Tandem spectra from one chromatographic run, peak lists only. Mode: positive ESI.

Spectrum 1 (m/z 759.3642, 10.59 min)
691.267|3, 701.345|100, 702.246|8, 703.281|7, 726.282|21, 727.342|17

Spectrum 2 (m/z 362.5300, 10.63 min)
90.126|21, 133.065|28, 134.068|17, 153.978|16, 156.138|39, 166.123|18, 211.075|69, 212.079|100, 222.185|31, 250.066|17, 269.747|13, 293.338|12, 306.124|52, 306.242|39, 326.653|14

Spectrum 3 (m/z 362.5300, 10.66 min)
133.028|13, 134.100|4, 151.146|4, 222.154|7, 245.127|4, 247.112|4, 260.122|6, 277.009|6, 300.193|5, 301.324|10, 302.080|7, 303.051|11, 304.097|7, 305.067|13, 306.102|100, 307.228|7, 320.334|3, 343.824|15

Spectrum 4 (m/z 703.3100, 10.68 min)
200.989|19, 333.083|18, 387.148|14, 388.152|19, 389.146|70, 401.208|13, 402.212|17, 507.091|16, 562.159|25, 563.154|82, 590.191|16, 591.186|56, 618.222|18, 619.217|51, 646.253|31, 647.246|100, 675.281|11, 703.309|34

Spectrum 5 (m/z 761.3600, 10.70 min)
219.113|23, 570.324|19, 571.332|9, 572.267|14, 675.950|8, 677.002|9, 701.412|28, 702.438|100, 703.439|90, 704.364|32, 705.407|8, 725.483|8, 726.535|7, 728.274|62, 729.425|28, 742.856|11, 743.733|24, 744.576|13

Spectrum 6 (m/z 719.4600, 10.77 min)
135.080|7, 184.073|3, 191.143|46, 192.146|34, 193.149|8, 551.174|14, 607.237|100, 663.298|21

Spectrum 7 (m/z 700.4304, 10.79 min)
93.070|37, 133.086|51, 184.073|82, 193.042|44, 273.838|42, 333.183|37, 389.682|43, 392.124|37, 444.931|42, 450.096|38, 579.513|45, 588.154|58, 599.207|51, 655.269|100, 700.436|88

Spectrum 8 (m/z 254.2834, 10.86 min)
83.111|92, 97.130|100, 111.078|46, 111.935|5, 125.134|25, 166.088|4, 168.191|5, 180.213|4, 194.058|6, 195.184|30, 196.130|4, 198.149|6, 208.225|7, 212.235|11, 218.196|11, 219.143|11, 236.251|47, 237.260|37

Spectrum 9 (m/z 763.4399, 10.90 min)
95.897|4, 128.017|4, 149.930|4, 184.099|4, 227.271|4, 290.102|4, 303.122|4, 352.361|4, 495.190|6, 760.905|4, 763.438|100

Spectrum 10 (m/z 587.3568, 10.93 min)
358.388|6, 359.399|4, 427.101|3, 487.348|4, 529.271|100, 568.347|7, 569.424|11, 570.450|4

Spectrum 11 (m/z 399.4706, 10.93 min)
90.993|4, 98.943|5, 100.945|4, 115.072|100, 132.837|4, 146.092|52, 147.096|14, 199.073|26, 213.055|62, 214.057|7, 284.096|4, 291.989|4, 296.295|14, 317.930|5, 345.376|5, 353.317|7, 376.459|13, 386.031|5

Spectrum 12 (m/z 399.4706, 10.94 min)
115.028|5, 199.051|6, 255.163|3, 299.147|28, 353.292|4, 358.432|100, 376.422|7, 381.217|8, 382.437|4

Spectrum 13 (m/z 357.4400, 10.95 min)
153.167|6, 161.050|6, 243.725|5, 247.202|6, 255.248|14, 257.249|8, 259.146|6, 283.267|17, 296.319|11, 300.234|6, 301.373|22, 310.374|86, 311.363|100, 321.107|11, 339.114|54, 339.953|10, 348.066|7, 354.431|18

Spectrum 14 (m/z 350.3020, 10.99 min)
143.089|5, 144.125|4, 171.094|100, 218.133|86, 332.258|5, 350.297|56

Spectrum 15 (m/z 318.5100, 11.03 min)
95.095|100, 96.095|20, 107.101|4, 110.126|19, 127.156|48, 134.099|5, 138.145|8, 154.110|8, 156.110|6, 159.196|16, 179.060|4, 292.233|11, 315.319|7

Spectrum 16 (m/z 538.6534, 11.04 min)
131.112|4, 132.096|43, 132.118|25, 146.111|54, 206.155|100, 238.181|12

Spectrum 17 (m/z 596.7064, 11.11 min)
537.589|10, 538.575|100, 560.226|4, 561.141|4, 578.443|10, 579.370|7

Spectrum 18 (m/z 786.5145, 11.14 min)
120.966|53, 184.073|6, 222.996|7, 254.247|25, 304.933|4, 311.294|7, 320.221|4, 332.947|5, 374.206|47, 413.268|34, 435.250|100, 448.370|4, 487.220|22, 493.779|4, 533.224|28, 625.818|4, 730.764|4, 743.488|5

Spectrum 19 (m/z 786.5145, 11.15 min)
374.184|29, 435.148|4, 502.191|3, 533.174|100, 568.420|4, 727.703|7, 728.439|23, 730.200|10, 740.509|4, 741.340|3, 768.521|6, 769.493|8

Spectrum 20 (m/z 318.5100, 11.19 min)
73.037|6, 95.082|100, 106.110|11, 108.080|10, 112.150|9, 215.124|4, 222.281|11, 239.246|27, 240.173|8

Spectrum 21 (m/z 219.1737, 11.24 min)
84.994|8, 104.991|8, 135.109|5, 136.997|3, 152.841|14, 159.126|45, 161.092|15, 163.109|24, 178.045|22, 191.144|3, 201.145|55, 202.189|6, 203.148|100, 207.131|6, 208.980|18

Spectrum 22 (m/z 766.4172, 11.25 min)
255.213|3, 329.835|5, 386.061|3, 447.259|3, 481.947|4, 513.394|4, 521.880|6, 548.385|45, 630.377|4, 705.534|17, 706.539|31, 707.606|21, 708.698|14, 710.381|4, 730.596|5, 747.636|9, 749.411|100, 757.870|6

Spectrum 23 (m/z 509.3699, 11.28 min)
241.009|17, 266.312|19, 335.175|22, 353.324|20, 358.371|16, 397.074|70, 418.176|17, 433.310|40, 449.298|43, 451.363|42, 453.344|68, 464.466|100, 477.436|21, 486.867|26, 490.475|16, 491.408|83, 500.919|40, 503.256|19

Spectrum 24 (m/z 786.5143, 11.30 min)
350.027|13, 374.150|18, 435.126|7, 468.245|6, 487.380|5, 502.187|10, 533.193|100, 568.232|25, 629.488|5, 728.409|23, 729.310|6, 730.341|50, 731.211|5, 741.079|13, 748.656|9, 750.533|7, 768.349|10, 769.538|14

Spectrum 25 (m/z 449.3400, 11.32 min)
109.005|4, 127.015|62, 165.031|100, 169.026|3, 183.041|25

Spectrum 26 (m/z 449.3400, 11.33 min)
109.021|20, 126.994|80, 141.127|4, 164.998|100, 168.987|19, 183.014|34, 267.293|10, 323.283|15, 389.233|7, 391.388|3, 393.287|6, 413.466|3, 431.319|14, 433.350|3

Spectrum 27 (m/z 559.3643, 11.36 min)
195.065|5, 256.277|6, 371.231|6, 415.483|6, 426.462|4, 438.240|7, 459.415|5, 473.452|19, 474.252|100, 482.173|7, 499.455|6, 501.310|20, 503.314|32, 516.255|15, 517.359|12, 540.333|13, 541.385|33, 542.409|14

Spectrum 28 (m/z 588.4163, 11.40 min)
334.988|100, 336.124|16, 345.854|9, 452.347|8, 501.312|48, 502.325|13, 502.996|11, 527.141|10, 528.303|10, 530.164|45, 543.468|14, 549.418|16, 550.284|31, 552.584|13, 557.092|18, 557.968|13, 570.491|33, 571.495|61

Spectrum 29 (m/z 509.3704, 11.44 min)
224.985|27, 228.183|16, 254.186|32, 257.050|100, 258.150|11, 393.210|35, 415.248|10, 423.890|11, 449.540|12, 451.072|57, 467.730|12, 471.972|13, 472.672|26, 483.371|17, 491.164|60, 492.122|31, 492.752|17, 506.144|13

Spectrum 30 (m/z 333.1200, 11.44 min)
277.062|64, 333.125|100

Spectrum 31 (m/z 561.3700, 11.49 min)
252.922|5, 351.198|7, 445.228|4, 448.398|4, 463.289|31, 476.358|5, 477.066|4, 487.405|3, 501.176|100, 502.273|78, 503.313|18, 504.253|56, 505.156|51, 506.007|4, 525.360|8, 542.448|6, 543.502|21, 544.465|8

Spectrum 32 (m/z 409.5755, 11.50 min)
108.121|6, 109.092|100, 378.166|8

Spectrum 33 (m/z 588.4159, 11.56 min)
102.091|3, 120.081|14, 184.169|62, 185.173|6, 191.118|3, 429.348|36, 430.353|10, 487.389|100, 488.392|31

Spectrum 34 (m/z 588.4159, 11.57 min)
184.137|22, 429.328|22, 430.403|8, 447.352|3, 487.367|100, 488.368|38, 503.086|3, 529.434|4, 530.590|3, 569.521|3, 570.447|8, 571.326|3

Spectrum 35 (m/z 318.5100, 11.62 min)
90.126|12, 97.094|6, 106.117|12, 111.142|100, 124.135|7, 127.163|51, 143.170|32, 153.183|5, 220.251|7, 257.860|12, 259.218|7, 263.267|4, 276.158|8, 276.919|6, 278.083|8, 284.756|4, 298.370|18, 299.973|4

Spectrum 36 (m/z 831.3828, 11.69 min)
219.153|9, 231.155|22, 431.135|100, 517.232|55, 531.195|15, 757.596|3, 796.458|4, 813.496|3

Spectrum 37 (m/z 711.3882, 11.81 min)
626.248|3, 652.423|3, 653.394|100, 675.442|6, 692.784|3, 693.840|5

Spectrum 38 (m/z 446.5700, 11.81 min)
104.088|7, 105.031|5, 128.058|9, 146.093|4, 147.084|100, 391.152|6

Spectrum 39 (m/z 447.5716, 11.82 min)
104.076|8, 105.091|6, 128.074|10, 147.076|100, 148.119|20, 391.049|9, 392.140|19

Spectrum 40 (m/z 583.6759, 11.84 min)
219.110|52, 405.110|7, 493.449|13, 498.053|17, 498.892|8, 509.545|13, 523.176|19, 524.303|23, 525.564|100, 526.484|11, 527.162|26, 538.586|11, 547.224|17, 553.118|7, 565.356|19, 566.355|25, 574.756|9, 575.376|7

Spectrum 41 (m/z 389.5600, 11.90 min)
89.079|100, 106.136|3

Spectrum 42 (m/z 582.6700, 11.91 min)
311.239|18, 355.692|11, 413.486|12, 457.126|13, 497.211|16, 500.971|14, 521.708|11, 522.614|33, 523.356|23, 524.512|100, 525.307|24, 526.244|82, 540.906|13, 546.408|14, 547.501|21, 564.363|26, 565.374|79, 573.929|15

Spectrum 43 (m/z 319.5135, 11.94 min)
95.110|14, 111.140|10, 123.138|15, 134.970|7, 149.149|7, 151.175|13, 163.206|10, 165.072|6, 175.100|6, 191.230|5, 203.177|4, 219.210|8, 221.183|5, 235.229|8, 249.270|7, 263.217|11, 301.281|100, 302.249|6

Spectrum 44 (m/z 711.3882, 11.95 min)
129.946|10, 133.086|17, 232.898|11, 233.163|12, 275.059|12, 283.109|39, 305.907|13, 339.170|34, 369.183|23, 551.028|10, 551.076|10, 561.728|13, 597.277|57, 598.729|11, 626.791|12, 651.318|54, 652.318|25, 653.333|100

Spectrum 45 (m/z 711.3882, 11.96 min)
653.316|100

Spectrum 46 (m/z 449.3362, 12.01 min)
169.053|22, 203.259|28, 236.167|21, 289.106|23, 290.167|64, 291.160|74, 309.347|34, 364.071|33, 389.192|73, 391.062|40, 393.247|62, 403.698|25, 413.237|33, 414.211|22, 431.350|100, 432.222|81, 433.256|36, 440.415|29

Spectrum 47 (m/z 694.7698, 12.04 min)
102.091|3, 184.170|65, 202.180|3, 535.634|9, 536.641|15, 593.676|17, 594.682|90, 694.770|100

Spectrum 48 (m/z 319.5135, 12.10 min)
81.113|9, 109.122|8, 111.138|8, 123.120|8, 135.126|14, 137.164|10, 149.184|7, 165.152|8, 177.174|6, 205.224|5, 219.214|11, 221.164|5, 222.987|10, 235.241|10, 255.317|6, 263.302|9, 301.226|100, 302.069|6

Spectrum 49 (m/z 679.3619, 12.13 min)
355.215|3, 395.970|3, 401.404|5, 508.491|7, 534.461|10, 548.762|8, 585.016|26, 619.534|14, 621.268|53, 660.345|11, 661.504|21, 662.420|100, 663.201|11

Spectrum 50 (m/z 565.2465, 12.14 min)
215.136|4, 241.173|4, 271.174|10, 279.050|5, 335.129|17, 453.071|7, 509.110|100

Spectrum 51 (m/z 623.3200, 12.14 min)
147.117|3, 148.120|2, 189.164|1, 190.168|1, 239.046|1, 244.997|2, 295.109|1, 296.113|1, 321.029|1, 377.091|2, 378.095|3, 379.096|1, 433.154|10, 434.157|20, 435.160|11, 566.250|1, 567.252|1, 623.317|100

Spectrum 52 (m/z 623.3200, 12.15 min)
238.997|5, 280.096|5, 295.131|5, 296.147|5, 351.238|6, 352.179|8, 377.087|10, 378.076|11, 379.186|5, 433.145|50, 434.157|100, 435.135|53, 454.087|9, 455.153|5, 510.207|17, 511.157|11, 566.248|18, 567.236|23

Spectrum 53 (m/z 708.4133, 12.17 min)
341.135|8, 408.227|9, 435.282|9, 466.041|6, 544.294|6, 568.439|7, 606.663|6, 612.635|13, 621.252|100, 622.507|56, 632.446|8, 640.086|6, 645.340|6, 650.700|10, 663.688|7, 673.512|11, 690.424|9, 691.485|54

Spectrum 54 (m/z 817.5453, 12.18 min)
219.152|8, 576.245|73, 632.267|100, 688.342|21

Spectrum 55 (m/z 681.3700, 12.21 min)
617.748|3, 621.404|14, 622.358|100, 625.425|6, 639.381|7, 662.740|5, 663.544|6, 673.019|11

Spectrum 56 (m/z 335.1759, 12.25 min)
204.999|4, 213.109|7, 215.153|7, 222.980|26, 243.129|37, 271.185|42, 277.078|8, 279.118|100, 281.099|7, 305.233|3

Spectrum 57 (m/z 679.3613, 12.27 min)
210.200|33, 594.147|100, 594.752|62

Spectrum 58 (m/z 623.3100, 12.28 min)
147.117|2, 223.052|1, 244.997|1, 271.205|1, 272.209|2, 273.213|1, 279.115|1, 280.118|1, 336.180|1, 378.096|1, 433.154|5, 434.157|13, 435.159|12, 454.129|1, 455.129|1, 510.192|1, 511.191|4, 623.316|100

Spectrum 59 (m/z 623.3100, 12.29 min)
241.214|4, 242.232|5, 243.176|3, 271.182|6, 272.198|8, 273.186|5, 280.074|3, 335.168|6, 336.168|10, 337.164|7, 433.155|4, 434.163|7, 435.130|5, 510.199|13, 511.163|28, 566.276|23, 567.241|100, 623.318|40

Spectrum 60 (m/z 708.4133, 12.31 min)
405.467|54, 406.242|100, 407.260|100, 408.350|70, 439.149|11, 496.246|17, 497.335|31, 498.313|13, 621.452|15, 622.356|10, 623.582|12, 650.431|8, 651.469|20, 652.479|12, 686.865|6, 689.397|13, 690.637|13, 691.328|22

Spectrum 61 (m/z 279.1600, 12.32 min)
149.023|100, 205.041|6, 215.143|7, 223.052|57

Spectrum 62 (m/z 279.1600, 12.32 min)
148.968|20, 167.039|5, 205.012|100, 215.200|6, 223.041|11

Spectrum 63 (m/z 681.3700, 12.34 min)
470.691|6, 498.906|8, 555.397|5, 563.222|8, 565.258|10, 596.490|14, 618.085|8, 621.311|50, 622.377|100, 623.183|13, 625.466|8, 636.885|10, 645.557|13, 649.570|6, 663.583|15, 664.557|13, 668.046|9, 673.094|5

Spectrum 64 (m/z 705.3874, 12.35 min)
405.282|100, 495.209|18, 649.349|17

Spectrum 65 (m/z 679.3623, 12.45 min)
291.250|6, 535.472|5, 547.219|5, 549.173|5, 594.256|15, 595.107|6, 597.335|9, 608.815|4, 611.478|4, 618.693|5, 619.597|13, 621.216|30, 622.258|6, 624.608|9, 630.233|4, 643.116|7, 661.479|54, 662.509|100

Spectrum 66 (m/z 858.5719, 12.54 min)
505.338|43, 678.768|18, 715.614|20, 743.153|39, 773.178|100, 774.049|33, 795.423|27, 796.268|19, 797.450|20, 798.471|58, 799.545|59, 800.720|77, 801.455|21, 814.151|24, 814.755|20, 822.615|22, 840.503|79, 841.322|28

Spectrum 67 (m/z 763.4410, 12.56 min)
160.885|3, 195.042|24, 405.240|100, 439.127|29, 495.191|47, 705.388|8, 763.437|40

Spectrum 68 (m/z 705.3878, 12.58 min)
165.031|4, 195.042|68, 245.094|3, 405.240|100, 439.128|53, 495.191|35

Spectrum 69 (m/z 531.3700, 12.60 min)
373.344|13, 413.422|17, 415.120|28, 445.995|37, 446.846|26, 471.216|100, 472.723|48, 473.329|34, 474.238|15, 475.325|23, 487.195|13, 488.414|27, 495.388|38, 499.346|15, 512.888|33, 513.543|32, 514.561|20, 522.624|18

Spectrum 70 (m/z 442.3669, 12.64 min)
256.970|12, 311.166|6, 313.058|100, 330.204|4, 357.223|25, 367.371|10, 368.193|13, 369.169|100, 381.678|4, 382.316|7, 383.053|5, 384.285|10, 385.225|7, 410.449|5, 424.433|17, 425.379|30, 426.855|3, 442.365|19

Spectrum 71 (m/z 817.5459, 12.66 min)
632.378|5, 688.391|100, 744.411|43, 759.577|3, 799.819|6, 800.689|12

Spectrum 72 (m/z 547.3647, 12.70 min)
210.265|30, 219.248|7, 237.288|9, 318.344|16, 319.291|11, 413.353|8, 429.214|6, 431.062|7, 461.840|13, 473.306|7, 487.178|18, 489.104|14, 491.495|5, 505.239|5, 511.253|13, 529.250|64, 530.436|100, 538.452|7

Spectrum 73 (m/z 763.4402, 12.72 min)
170.788|4, 195.041|12, 241.857|4, 258.981|5, 303.983|5, 328.996|5, 344.684|5, 345.144|4, 405.239|68, 439.130|18, 487.295|5, 495.191|27, 614.103|5, 763.438|100

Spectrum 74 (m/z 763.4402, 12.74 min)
613.449|3, 637.315|4, 678.160|4, 703.255|4, 705.330|100, 745.588|5

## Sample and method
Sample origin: Homo sapiens
Acquired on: LTQ Velos ETD
Method: lipidomics LC-MS/MS positive mode
Material: cerebrospinal fluid
Clinical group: reference population (no known metabolic disease)
Study: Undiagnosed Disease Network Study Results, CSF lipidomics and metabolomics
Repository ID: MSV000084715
